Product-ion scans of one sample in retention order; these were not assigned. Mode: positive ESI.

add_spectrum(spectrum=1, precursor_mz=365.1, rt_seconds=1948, peaks=[(363.2, 228), (365.2, 1000)])

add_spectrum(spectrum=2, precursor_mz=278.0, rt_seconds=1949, peaks=[(276.1, 1000), (276.4, 379), (277.9, 253), (278.1, 550)])

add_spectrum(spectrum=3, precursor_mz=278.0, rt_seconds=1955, peaks=[(276.1, 979), (278.0, 375), (278.2, 1000)])

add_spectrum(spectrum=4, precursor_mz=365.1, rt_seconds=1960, peaks=[(363.2, 353), (365.2, 1000), (365.4, 52)])

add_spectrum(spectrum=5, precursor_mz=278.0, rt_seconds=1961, peaks=[(276.1, 240), (278.2, 1000)])

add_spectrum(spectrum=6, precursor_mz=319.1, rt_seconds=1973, peaks=[(317.1, 222), (317.3, 255), (319.1, 1000)])

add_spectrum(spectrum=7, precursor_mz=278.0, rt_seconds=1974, peaks=[(276.1, 80), (278.1, 1000)])

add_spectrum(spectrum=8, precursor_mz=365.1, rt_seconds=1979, peaks=[(363.2, 443), (365.2, 1000)])

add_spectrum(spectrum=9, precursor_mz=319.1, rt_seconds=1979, peaks=[(317.0, 60), (317.3, 559), (319.0, 1000), (319.4, 51)])

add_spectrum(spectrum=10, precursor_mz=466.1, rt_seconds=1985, peaks=[(465.1, 801), (465.4, 1000), (465.9, 877), (466.1, 116)])

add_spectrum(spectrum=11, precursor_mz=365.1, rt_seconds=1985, peaks=[(363.1, 1000), (365.2, 833), (365.3, 156)])

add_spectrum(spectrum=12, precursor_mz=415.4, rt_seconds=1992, peaks=[(179.0, 215), (207.1, 236), (209.0, 985), (255.1, 1000), (255.4, 186), (267.0, 528), (283.1, 454), (298.7, 172), (396.1, 193), (397.3, 340)])

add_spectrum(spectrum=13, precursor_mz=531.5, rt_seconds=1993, peaks=[(253.0, 537), (255.1, 509), (265.1, 513), (267.1, 624), (271.1, 601), (283.1, 1000), (293.1, 564), (341.1, 518), (457.2, 483), (513.2, 770)])

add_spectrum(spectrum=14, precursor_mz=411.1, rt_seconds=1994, peaks=[(199.1, 474), (235.0, 424), (265.0, 604), (267.0, 554), (323.2, 786), (337.2, 440), (364.2, 731), (375.2, 1000), (392.3, 837), (393.3, 596)])

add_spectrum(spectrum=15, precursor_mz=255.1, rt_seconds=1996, peaks=[(180.9, 849), (181.4, 59), (183.1, 1000), (183.5, 82), (197.1, 468), (197.4, 43), (222.8, 187)])

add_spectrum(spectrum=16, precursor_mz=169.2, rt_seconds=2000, peaks=[(109.4, 1000), (109.7, 156), (111.4, 109), (123.3, 350), (123.6, 69), (127.3, 72), (141.2, 161), (141.5, 66), (150.1, 60), (151.1, 298)])

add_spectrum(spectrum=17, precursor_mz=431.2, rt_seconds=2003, peaks=[(209.1, 744), (211.2, 517), (223.1, 448), (271.1, 453), (283.2, 385), (311.2, 653), (341.0, 366), (357.1, 926), (395.2, 598), (413.3, 1000)])

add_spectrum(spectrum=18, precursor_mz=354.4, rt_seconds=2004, peaks=[(295.3, 49), (313.3, 162), (331.3, 1000), (331.7, 142), (332.1, 67), (335.2, 68), (354.4, 115)])

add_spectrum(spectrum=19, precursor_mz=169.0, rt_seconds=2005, peaks=[(109.4, 1000), (109.7, 172), (110.4, 95), (123.3, 146), (123.6, 68), (140.3, 48), (141.2, 66), (150.1, 88), (151.2, 223)])

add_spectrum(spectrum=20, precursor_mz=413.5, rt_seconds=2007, peaks=[(156.2, 161), (184.1, 219), (201.2, 1000), (201.6, 79), (251.0, 572), (289.1, 526), (335.1, 161), (341.3, 162), (360.3, 122), (378.2, 560)])

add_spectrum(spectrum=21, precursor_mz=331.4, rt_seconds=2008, peaks=[(248.4, 14), (313.2, 127), (313.6, 14), (331.3, 1000), (331.7, 122)])

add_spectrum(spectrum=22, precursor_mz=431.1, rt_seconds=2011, peaks=[(197.0, 480), (209.2, 458), (223.1, 489), (224.9, 401), (271.0, 731), (311.4, 955), (356.2, 503), (357.1, 792), (412.4, 442), (413.3, 1000)])

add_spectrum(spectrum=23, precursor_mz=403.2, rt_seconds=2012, peaks=[(168.9, 540), (182.8, 324), (227.1, 214), (265.9, 159), (359.8, 262), (367.3, 566), (378.8, 487), (380.8, 121), (385.2, 1000), (385.6, 104)])

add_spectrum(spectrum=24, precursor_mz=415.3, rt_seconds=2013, peaks=[(183.1, 538), (255.1, 734), (266.6, 467), (269.3, 527), (329.1, 740), (341.2, 1000), (359.8, 462), (383.3, 489), (396.0, 978), (414.9, 480)])

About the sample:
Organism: Heteropterys umbellata
MS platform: Amazon SL (Bruker Daltonics amaZon series)
Method: LC-MS/MS MRM positive mode, ion trap
Extract: 80% ethanol
Material: stem bark
Project: Quantification and validation (MRM) of analysis - compounds isolated from Heteropterys umbellata (Malpighiaceae)
